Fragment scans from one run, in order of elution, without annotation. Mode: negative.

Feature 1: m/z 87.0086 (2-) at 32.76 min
strong (>30%): 87.0087
medium (5-30%): 52.5751 54.9345 55.0721 61.0688 69.5822 69.7631 75.7161 76.3881

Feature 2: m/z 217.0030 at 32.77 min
strong (>30%): 59.0133 174.9926
medium (5-30%): 217.0031

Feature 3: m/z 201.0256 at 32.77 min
strong (>30%): 59.0133
medium (5-30%): 157.0358 201.0257
weak (<5%): 125.0972 159.0152

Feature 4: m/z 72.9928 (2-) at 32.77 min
strong (>30%): 72.9928
weak (<5%): 58.4503 82.6726 86.7793

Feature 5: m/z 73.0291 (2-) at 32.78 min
strong (>30%): 73.0291
weak (<5%): 55.8449 55.9674 56.3511 57.3107 75.6417 77.4036 85.2043

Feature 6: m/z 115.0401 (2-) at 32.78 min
strong (>30%): 71.0499 115.0402
medium (5-30%): 59.0133 71.0134 91.6328 97.0294
weak (<5%): 73.0403

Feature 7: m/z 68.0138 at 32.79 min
strong (>30%): 50.0030 68.0138
weak (<5%): 65.9981

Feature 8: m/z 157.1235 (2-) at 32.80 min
strong (>30%): 157.1235
medium (5-30%): 59.0132 97.0659 113.0973 114.9887 139.0765
weak (<5%): 50.2604 57.0339 59.7610 73.1695 75.0084 106.4141 106.4241 112.5093 113.0607 120.8959 142.7193 162.7157 166.4227 167.4105

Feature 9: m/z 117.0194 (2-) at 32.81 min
strong (>30%): 73.0291
medium (5-30%): 99.0088 117.0194

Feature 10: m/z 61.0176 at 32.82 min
strong (>30%): 61.0176
medium (5-30%): 60.9881
weak (<5%): 60.9926

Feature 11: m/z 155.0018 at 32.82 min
strong (>30%): 59.0132 72.9927 81.9499 106.9994 125.0306 128.9889 137.0609

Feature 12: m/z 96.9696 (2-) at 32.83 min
strong (>30%): 78.9588
medium (5-30%): 96.9696

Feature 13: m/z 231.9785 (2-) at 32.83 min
strong (>30%): 59.0133
medium (5-30%): 187.9889

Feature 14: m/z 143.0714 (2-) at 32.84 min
strong (>30%): 59.0132 143.0715
medium (5-30%): 51.8625 52.3632 57.0340 59.9842 61.0174 71.0498 73.0291 80.5003 83.0500 97.0658 99.0452 99.0815 125.0610 150.6730
weak (<5%): 60.0023

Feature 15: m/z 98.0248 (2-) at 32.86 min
strong (>30%): 98.0248
weak (<5%): 50.7666 56.2982 59.3528 62.4252 66.3728 71.0136 82.6543 86.4589 96.0269 117.5538

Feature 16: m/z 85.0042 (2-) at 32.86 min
strong (>30%): 85.0042
medium (5-30%): 57.9928
weak (<5%): 53.8688 66.2567 68.9559 69.8275 71.1462 71.1644 71.6077 72.9727 82.5321

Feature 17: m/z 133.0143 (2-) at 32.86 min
strong (>30%): 71.0135 115.0037 133.0143
medium (5-30%): 72.9928 89.0242
weak (<5%): 59.0133

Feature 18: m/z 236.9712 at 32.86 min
strong (>30%): 59.0133 194.9818
medium (5-30%): 78.9588 133.9683 176.9713 177.9581

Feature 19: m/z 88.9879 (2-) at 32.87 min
strong (>30%): 59.0133 60.9926 88.9879
medium (5-30%): 74.1543 75.1059 77.5116 81.5717 91.6335
weak (<5%): 50.3159 56.2578 56.4504

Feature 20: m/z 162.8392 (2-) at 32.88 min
strong (>30%): 162.8393
medium (5-30%): 119.0504
weak (<5%): 52.5690 52.6623 54.2399 56.0033 65.4840 82.1723 86.6789 97.2317 102.9246 110.7156 114.4643 131.2371 134.8511 138.7259 143.4927 164.4809 175.1268

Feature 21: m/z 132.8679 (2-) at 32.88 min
strong (>30%): 71.0135 115.0038 132.8680
medium (5-30%): 59.0133 72.9927 89.0243

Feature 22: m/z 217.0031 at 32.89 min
strong (>30%): 59.0133 174.9926
medium (5-30%): 217.0032

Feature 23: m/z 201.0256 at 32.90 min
strong (>30%): 59.0133
medium (5-30%): 157.0358 201.0258
weak (<5%): 125.0973

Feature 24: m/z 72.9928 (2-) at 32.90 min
strong (>30%): 72.9928
weak (<5%): 55.1829 58.7535 59.0378 59.2597 61.4998 61.6644 62.0029 70.5723 80.8586 86.3320

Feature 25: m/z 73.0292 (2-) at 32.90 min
strong (>30%): 73.0292
weak (<5%): 50.0534 55.4815 55.9848 58.4654 59.1720 62.2333 64.0302 65.1394 71.2988 82.4888

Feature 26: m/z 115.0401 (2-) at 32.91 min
strong (>30%): 71.0499 115.0402
medium (5-30%): 59.0133 71.0134 73.0404 97.0295

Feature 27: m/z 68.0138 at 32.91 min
strong (>30%): 50.0030 68.0138

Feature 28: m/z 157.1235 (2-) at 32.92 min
strong (>30%): 157.1235
medium (5-30%): 59.0132 75.0084 97.0659 113.0974 114.9886 139.0766
weak (<5%): 63.1955 70.8876 71.0497 72.9928 78.7733 84.5486 91.7256 92.6479 95.8479 113.0609 120.5094 122.2427 147.5079 165.9715

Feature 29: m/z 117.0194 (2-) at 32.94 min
strong (>30%): 73.0291
medium (5-30%): 99.0088 117.0194

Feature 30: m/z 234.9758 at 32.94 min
strong (>30%): 59.0133
medium (5-30%): 131.9727 175.9626

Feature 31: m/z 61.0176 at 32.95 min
strong (>30%): 61.0176
medium (5-30%): 60.9881
weak (<5%): 60.9926

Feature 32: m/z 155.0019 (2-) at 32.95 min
strong (>30%): 51.3531 55.7919 59.0132 62.6103 75.1707 75.3557 77.4097 84.2142 86.6551 91.6323 97.5582 111.0818 111.5657 113.0607 129.3343 136.0382 139.7254 142.0658 142.3318 151.3693 152.9517 172.9580

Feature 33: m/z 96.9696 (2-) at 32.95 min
strong (>30%): 78.9588
medium (5-30%): 96.9697

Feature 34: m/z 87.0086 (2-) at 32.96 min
strong (>30%): 87.0087
medium (5-30%): 50.5963 52.9633 54.0885 56.7511 61.8926 65.1045 67.0914 68.0307 78.0709 80.1280 80.1523 92.5450 95.4145

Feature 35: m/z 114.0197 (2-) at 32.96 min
strong (>30%): 96.0091 114.0198
medium (5-30%): 52.0186 72.0088 72.9928
weak (<5%): 54.6562 71.3904 72.1283 72.8516 74.0244 80.2512 81.9975 96.5936 101.1394 106.8270 107.8611 119.6956

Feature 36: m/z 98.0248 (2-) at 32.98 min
strong (>30%): 98.0248
weak (<5%): 55.9492 58.5251 61.2629 61.9512 62.0648 66.3499 73.1888 77.1239 79.4229 79.8363 80.2627 84.9986 85.6295 101.1331 101.3186 114.6059

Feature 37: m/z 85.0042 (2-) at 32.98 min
strong (>30%): 85.0041
medium (5-30%): 57.9929
weak (<5%): 57.4073 60.3761 61.8518 63.6655 71.0463 76.6134 97.2346 99.0425

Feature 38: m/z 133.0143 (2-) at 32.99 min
strong (>30%): 71.0135 115.0038 133.0144
medium (5-30%): 59.0132 72.9928 89.0242

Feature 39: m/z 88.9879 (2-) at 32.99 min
strong (>30%): 59.0133 60.9926 88.9879
medium (5-30%): 71.0133 87.0085
weak (<5%): 53.5681 57.0960 59.8927 60.3472 60.5520 67.0213 72.5188

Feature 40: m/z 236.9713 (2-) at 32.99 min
strong (>30%): 59.0133 194.9818
medium (5-30%): 78.9588 133.9682 176.9712

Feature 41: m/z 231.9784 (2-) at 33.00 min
strong (>30%): 59.0133
medium (5-30%): 187.9889

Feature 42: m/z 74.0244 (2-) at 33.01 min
strong (>30%): 57.9929 74.0244
medium (5-30%): 58.0054
weak (<5%): 50.4641 61.8342 68.8455 70.8042 82.6795

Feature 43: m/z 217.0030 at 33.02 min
strong (>30%): 59.0133 174.9926
medium (5-30%): 217.0032

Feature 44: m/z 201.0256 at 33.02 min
strong (>30%): 59.0133
medium (5-30%): 157.0358 201.0258
weak (<5%): 125.0973 159.0151

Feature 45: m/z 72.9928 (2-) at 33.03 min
strong (>30%): 72.9928
weak (<5%): 50.5868 50.7742 51.4305 51.4741 51.6755 54.0019 57.8366 59.1297 59.9718 60.3563 67.4347 82.8494

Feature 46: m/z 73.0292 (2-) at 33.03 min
strong (>30%): 73.0291
weak (<5%): 51.2647 58.2710 65.4896 69.6562 89.6959

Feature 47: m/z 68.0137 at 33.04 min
strong (>30%): 50.0030 68.0138
weak (<5%): 65.9981

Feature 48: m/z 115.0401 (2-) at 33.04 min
strong (>30%): 71.0498 115.0402
medium (5-30%): 59.0132 71.0135 97.0294
weak (<5%): 73.0292 73.0404

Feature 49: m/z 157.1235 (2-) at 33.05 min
strong (>30%): 157.1235
medium (5-30%): 59.0133 75.0084 97.0658 113.0972 114.9887 139.0766
weak (<5%): 54.9410 56.8350 59.0802 65.6792 72.4352 80.0199 83.6901 91.6334 98.6150 113.0607 116.8734 135.2301 153.8357 153.9861 171.7466

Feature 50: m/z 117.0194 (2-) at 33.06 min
strong (>30%): 73.0291
medium (5-30%): 99.0088 117.0194

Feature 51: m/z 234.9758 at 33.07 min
strong (>30%): 59.0133
medium (5-30%): 131.9729 175.9626

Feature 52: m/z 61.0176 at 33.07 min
strong (>30%): 61.0176
medium (5-30%): 60.9881
weak (<5%): 60.9926

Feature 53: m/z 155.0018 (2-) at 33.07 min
strong (>30%): 56.9264 59.0132 62.7088 72.9927 73.2242 77.9160 89.0209 96.9695 104.4715 110.8288 111.0457 111.0815 113.0607 122.0833 136.7482 137.0610 151.1738 172.9576

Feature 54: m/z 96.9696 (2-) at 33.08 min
strong (>30%): 78.9588
medium (5-30%): 96.9696

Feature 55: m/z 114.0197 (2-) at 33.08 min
strong (>30%): 96.0091 114.0197
medium (5-30%): 52.0186 58.0293 65.8104 72.0086 72.9927
weak (<5%): 55.2218 57.8809 60.7673 62.7533 65.2918 65.8157 72.2349 74.4740 75.0580 78.0281 105.6782 116.9046 125.6981 129.2417 130.6700

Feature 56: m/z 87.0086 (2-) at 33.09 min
strong (>30%): 87.0087
medium (5-30%): 50.4022 52.2271 56.3363 56.7499 58.0588 60.0340 64.3180 77.3596 93.5768 104.5934

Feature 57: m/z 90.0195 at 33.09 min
strong (>30%): 52.3591 52.5705 55.4492 56.1821 56.6741 57.9297 87.0111

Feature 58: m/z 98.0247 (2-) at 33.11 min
strong (>30%): 98.0247
weak (<5%): 56.7304 57.1678 61.2636 74.4242 76.1892 76.8981 80.3462 84.5333 87.2488 91.0297 91.6331 94.8394 96.0462 105.3130 109.4286 114.7010 116.9167

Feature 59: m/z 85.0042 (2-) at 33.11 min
strong (>30%): 85.0042
medium (5-30%): 57.9928
weak (<5%): 59.1055 65.7507 68.0487 70.4307 80.5754 88.1087 90.6664 91.8301 97.5399

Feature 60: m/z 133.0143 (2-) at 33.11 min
strong (>30%): 71.0135 115.0037 133.0144
medium (5-30%): 59.0131 72.9927 89.0242

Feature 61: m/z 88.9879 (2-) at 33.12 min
strong (>30%): 59.0133 60.9926 88.9879
medium (5-30%): 50.7228 59.4907 74.7103 87.0086 93.6523 103.8975
weak (<5%): 75.7431

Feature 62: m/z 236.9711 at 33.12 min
strong (>30%): 59.0133 194.9818
medium (5-30%): 78.9587 133.9683 176.9714 177.9582

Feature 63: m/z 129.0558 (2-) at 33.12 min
strong (>30%): 59.0133 85.0293 85.0657 129.0558
medium (5-30%): 57.0340 83.0501 111.0454
weak (<5%): 52.6518 53.6405 57.4490 57.7064 65.1793 71.0134 73.0290 94.9209 95.4259 99.4784 101.7912 116.3530 121.5647

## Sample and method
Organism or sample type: Mus musculus
MS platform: Thermo Exactive Plus Orbitrap
Method: HILIC, negative mode
Genotype: wild type
Material: bone marrow-derived macrophages
Time: 9 h
Treatment: LPS
This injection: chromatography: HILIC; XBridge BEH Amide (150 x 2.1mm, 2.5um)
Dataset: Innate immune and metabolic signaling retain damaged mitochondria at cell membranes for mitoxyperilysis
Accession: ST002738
